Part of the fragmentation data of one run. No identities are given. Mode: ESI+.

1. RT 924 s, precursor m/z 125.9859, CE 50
44.904	500
84.960	905
108.044	999

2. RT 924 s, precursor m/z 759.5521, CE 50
635.546	682
654.358	999
716.372	665
720.095	718
726.980	652

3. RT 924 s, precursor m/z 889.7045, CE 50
533.478	999
853.985	867
876.537	885

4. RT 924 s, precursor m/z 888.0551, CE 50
110.072	999
129.103	325
712.935	265
755.570	261

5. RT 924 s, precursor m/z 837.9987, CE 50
680.753	999

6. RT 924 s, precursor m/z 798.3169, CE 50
654.369	999

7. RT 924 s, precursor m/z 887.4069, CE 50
104.052	311
110.071	999
120.081	437
129.102	509
858.557	288

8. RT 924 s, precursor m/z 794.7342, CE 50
106.943	747
110.071	793
112.902	769
190.858	768
306.767	845
323.258	840
340.334	758
419.333	948
707.574	920
721.862	999

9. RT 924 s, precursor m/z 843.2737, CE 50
654.364	999
767.437	750
770.584	797
829.429	945

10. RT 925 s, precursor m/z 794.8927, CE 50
545.109	999

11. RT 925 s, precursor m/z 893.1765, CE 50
441.190	746
553.316	663
598.306	557
654.349	694
767.442	999
833.422	590
841.568	581
893.183	608

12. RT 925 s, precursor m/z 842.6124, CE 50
654.364	999

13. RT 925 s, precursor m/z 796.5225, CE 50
436.219	335
479.273	327
524.249	300
553.306	289
576.503	356
654.364	999
693.385	405
708.392	286
749.435	353
767.451	612

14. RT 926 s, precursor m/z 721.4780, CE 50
432.019	999

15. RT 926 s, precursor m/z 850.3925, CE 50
670.319	999

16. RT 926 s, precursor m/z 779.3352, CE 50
643.392	889
703.661	999

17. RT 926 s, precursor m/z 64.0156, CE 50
49.308	999

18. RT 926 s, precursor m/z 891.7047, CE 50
416.726	506
418.895	520
459.666	500
467.186	790
654.361	999
767.436	842
885.483	697

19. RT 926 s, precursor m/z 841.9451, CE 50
467.187	464
527.799	326
553.315	346
654.357	999
655.362	454
760.412	255
767.446	731
768.446	538
804.435	266
820.485	308

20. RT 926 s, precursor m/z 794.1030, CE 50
957.674	862
976.055	999
1747.538	919
3096.767	949
3626.283	962

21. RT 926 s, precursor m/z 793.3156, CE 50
269.910	999
308.824	950

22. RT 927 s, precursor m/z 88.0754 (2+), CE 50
43.018	203
58.937	93
70.065	553
70.077	101
88.076	999
116.309	116
132.791	107

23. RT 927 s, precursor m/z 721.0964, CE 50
454.734	999

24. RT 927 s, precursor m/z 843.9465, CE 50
421.865	447
654.359	999
713.421	503

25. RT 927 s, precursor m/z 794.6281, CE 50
99.243	825
211.190	858
317.722	813
445.064	999

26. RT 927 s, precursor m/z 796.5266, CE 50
524.246	355
538.225	486
553.315	440
637.334	352
654.358	999
656.861	409
682.007	366
713.404	439
767.451	782
772.425	514

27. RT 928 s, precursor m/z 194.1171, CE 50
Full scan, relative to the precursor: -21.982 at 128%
58.065	260
89.693	190
93.228	194
123.508	161
135.044	999
169.564	177
194.118	691

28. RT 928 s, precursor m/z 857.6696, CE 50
725.937	999
790.483	784

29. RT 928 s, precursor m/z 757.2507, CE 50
493.260	381
512.296	432
553.305	662
623.332	438
654.354	999

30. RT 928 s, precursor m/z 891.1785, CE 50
467.188	399
553.314	429
621.345	353
654.357	999
655.363	391
749.443	359
767.437	907
768.439	391
820.485	412
866.512	385

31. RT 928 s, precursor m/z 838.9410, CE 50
110.072	999
119.906	258
120.081	596
129.102	481
148.044	348
255.764	298
307.718	266
319.090	273
517.154	276
584.059	273

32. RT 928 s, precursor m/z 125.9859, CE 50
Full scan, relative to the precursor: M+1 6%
44.771	438
45.372	466
54.379	527
84.960	699
102.691	470
108.044	999

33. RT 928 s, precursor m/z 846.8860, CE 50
782.274	519
846.892	999

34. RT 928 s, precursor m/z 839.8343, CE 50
110.071	999
120.081	443
129.102	308
289.835	130

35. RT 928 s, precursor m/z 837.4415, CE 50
110.071	999
129.102	340
160.979	234
205.259	227

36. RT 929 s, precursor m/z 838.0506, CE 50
98.915	323
110.071	999
120.081	323
120.856	271
179.978	290
209.954	305
209.980	297
218.795	318

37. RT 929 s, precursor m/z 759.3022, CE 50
530.016	999

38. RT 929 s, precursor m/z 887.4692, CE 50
110.071	999
120.081	469
129.102	404
360.784	309
460.459	350
528.713	322
868.153	319

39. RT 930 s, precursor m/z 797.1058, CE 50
467.190	554
538.226	396
553.310	657
637.335	444
654.357	966
655.367	444
749.434	498
767.439	999
772.933	439
791.399	380

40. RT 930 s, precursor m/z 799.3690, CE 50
654.353	999
743.516	538
748.387	586
767.438	807
772.910	634

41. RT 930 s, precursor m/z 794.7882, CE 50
110.072	999
228.433	831
682.187	789
743.086	708

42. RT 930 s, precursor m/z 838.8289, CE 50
94.427	315
94.438	242
110.071	999
120.081	561
129.102	461
228.423	348
345.511	271

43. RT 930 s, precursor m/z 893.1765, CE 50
604.836	685
654.356	733
767.442	999
781.907	605
787.451	687
872.749	874

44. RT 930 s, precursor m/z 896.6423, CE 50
778.177	907
807.276	939
836.442	999

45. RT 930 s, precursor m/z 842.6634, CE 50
767.450	999
833.457	697

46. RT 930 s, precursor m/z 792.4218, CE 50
110.555	902
184.953	999
368.397	863

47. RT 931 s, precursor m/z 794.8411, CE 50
94.241	883
126.108	741
228.415	999
504.520	877

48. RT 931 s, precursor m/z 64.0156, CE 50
42.658	999
47.364	909

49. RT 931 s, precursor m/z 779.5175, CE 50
906.222	905
1209.163	999

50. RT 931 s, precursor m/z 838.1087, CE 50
90.922	392
91.921	388
110.071	999
185.805	414
430.011	393
469.181	366
554.401	402

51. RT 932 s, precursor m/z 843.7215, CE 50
513.884	549
553.308	565
572.300	562
654.356	999
726.399	535
767.454	824

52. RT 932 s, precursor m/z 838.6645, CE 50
110.071	999
120.081	621
129.102	810
226.748	339
559.670	284

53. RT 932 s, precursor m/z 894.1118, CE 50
404.677	587
553.309	504
654.364	647
767.449	999
769.427	601
869.425	720

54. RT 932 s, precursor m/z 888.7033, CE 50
94.332	230
110.071	999
120.082	281
129.102	332
162.263	212
287.560	210

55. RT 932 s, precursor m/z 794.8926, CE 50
116.771	986
268.315	882
388.140	866
789.730	999

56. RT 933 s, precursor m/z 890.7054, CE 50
467.185	278
553.309	472
654.359	999
655.361	383
749.443	317
767.440	836
768.443	519
772.425	390
820.486	311
866.503	415

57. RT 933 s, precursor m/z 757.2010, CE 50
467.191	999
553.313	914
654.359	799

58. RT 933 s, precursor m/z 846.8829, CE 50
533.732	999

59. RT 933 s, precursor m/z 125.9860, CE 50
49.709	475
50.564	436
65.717	506
70.596	479
84.960	555
94.582	477
108.044	999

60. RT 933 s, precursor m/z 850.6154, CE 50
1517.017	999
2712.138	828

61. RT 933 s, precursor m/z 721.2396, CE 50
449.259	636
481.618	704
685.386	793
719.196	999

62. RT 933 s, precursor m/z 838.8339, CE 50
110.072	999
120.080	447
129.102	808
141.133	323
229.047	310

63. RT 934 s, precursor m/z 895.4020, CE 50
913.480	693
1005.007	787
3580.856	999

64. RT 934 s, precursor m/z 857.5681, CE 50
910.020	834
910.280	999
913.704	941
977.447	969
1808.247	809

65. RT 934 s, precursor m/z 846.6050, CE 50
957.568	699
1115.093	858
1311.730	775
4910.347	999
5854.442	876

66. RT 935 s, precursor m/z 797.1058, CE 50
467.189	457
553.309	603
593.334	353
654.350	950
655.361	567
749.432	369
767.441	999
768.445	364
772.426	442
797.118	548

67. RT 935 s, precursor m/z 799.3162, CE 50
713.571	579
767.437	999
773.673	654

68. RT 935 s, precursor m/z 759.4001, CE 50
759.811	999
916.766	892
1054.591	803
1796.014	867

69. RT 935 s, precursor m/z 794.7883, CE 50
83.196	863
83.608	874
228.412	999
412.720	972

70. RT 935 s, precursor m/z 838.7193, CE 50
110.072	999
120.081	355
129.103	596
589.347	332
822.722	372

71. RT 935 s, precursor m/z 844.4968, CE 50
700.351	999

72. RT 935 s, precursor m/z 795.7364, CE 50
84.081	998
86.096	384
89.929	296
110.071	999
299.357	363
689.140	317

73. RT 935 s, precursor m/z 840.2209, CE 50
766.523	693
767.448	999

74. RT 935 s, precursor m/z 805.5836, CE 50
406.274	999

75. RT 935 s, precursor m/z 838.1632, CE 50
92.973	474
110.072	999
120.081	636
191.120	526
384.968	448
393.183	466

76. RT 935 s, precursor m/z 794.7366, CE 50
86.096	999
110.072	985
215.059	641
217.858	639

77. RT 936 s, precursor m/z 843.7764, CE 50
654.354	999
830.379	456

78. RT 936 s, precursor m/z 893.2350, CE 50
535.616	675
553.305	777
654.361	999
747.451	700
767.434	991
856.437	847

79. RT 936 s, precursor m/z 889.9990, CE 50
553.309	464
637.336	323
654.360	813
655.363	351
749.447	351
767.443	999
768.447	478
831.465	292
866.513	450
879.532	288

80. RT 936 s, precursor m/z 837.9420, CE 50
94.363	336
110.072	999
120.081	450
157.133	343
189.328	362

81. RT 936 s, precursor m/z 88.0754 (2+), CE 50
43.018	230
46.137	86
70.065	437
72.417	89
88.076	999
91.252	103
98.318	87
119.863	82
137.420	84

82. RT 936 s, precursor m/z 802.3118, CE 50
457.956	999

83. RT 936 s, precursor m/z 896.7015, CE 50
654.357	679
718.523	357
755.587	338
767.435	537
861.453	436
896.712	999

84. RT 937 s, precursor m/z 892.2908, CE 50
767.432	879
820.492	590
887.585	999

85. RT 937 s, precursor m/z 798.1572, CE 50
534.419	872
610.238	991
654.341	999
692.805	994

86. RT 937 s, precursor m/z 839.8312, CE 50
110.071	999
120.081	311
129.102	236
180.923	131

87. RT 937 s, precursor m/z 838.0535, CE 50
92.902	541
103.089	435
110.071	999
335.955	478
451.682	467
759.362	507

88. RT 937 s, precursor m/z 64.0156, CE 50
56.006	999

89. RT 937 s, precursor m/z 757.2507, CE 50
540.304	354
553.307	272
610.313	312
636.845	455
637.334	444
644.311	328
654.361	999
655.357	345

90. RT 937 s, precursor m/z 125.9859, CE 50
46.112	516
53.521	564
55.175	519
71.779	557
80.049	572
84.960	999
87.524	615
95.331	550
108.044	752
115.503	552

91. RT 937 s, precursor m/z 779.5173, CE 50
740.489	999

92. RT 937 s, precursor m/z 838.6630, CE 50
95.110	331
110.071	999
120.081	432
129.102	344
209.196	270
437.990	287
739.102	400

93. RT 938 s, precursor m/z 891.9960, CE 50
553.294	638
654.368	848
767.437	999
790.715	658

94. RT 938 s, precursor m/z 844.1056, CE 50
400.163	570
554.282	592
557.033	563
620.273	555
637.326	654
654.359	779
705.112	623
767.435	999

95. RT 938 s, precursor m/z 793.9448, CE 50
428.617	980
779.139	999

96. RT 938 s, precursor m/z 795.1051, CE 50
159.900	826
395.210	999
531.890	895
711.819	997

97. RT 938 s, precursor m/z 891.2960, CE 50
467.190	422
524.245	306
553.311	471
637.337	331
654.356	999
655.362	429
767.438	963
768.443	546
820.486	293
866.511	285

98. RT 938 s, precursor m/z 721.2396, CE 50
478.979	758
654.356	999

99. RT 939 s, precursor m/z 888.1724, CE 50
110.071	999
117.943	310
120.081	445
129.102	627
313.347	286
747.867	322

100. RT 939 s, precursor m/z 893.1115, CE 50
464.243	362
767.451	999

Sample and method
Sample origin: Homo sapiens (uninfected)
Acquired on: Thermo Orbitrap Exploris 240
Material: red blood cells
Health: uninfected
Dose: 41 µM
Time: 8 h
Run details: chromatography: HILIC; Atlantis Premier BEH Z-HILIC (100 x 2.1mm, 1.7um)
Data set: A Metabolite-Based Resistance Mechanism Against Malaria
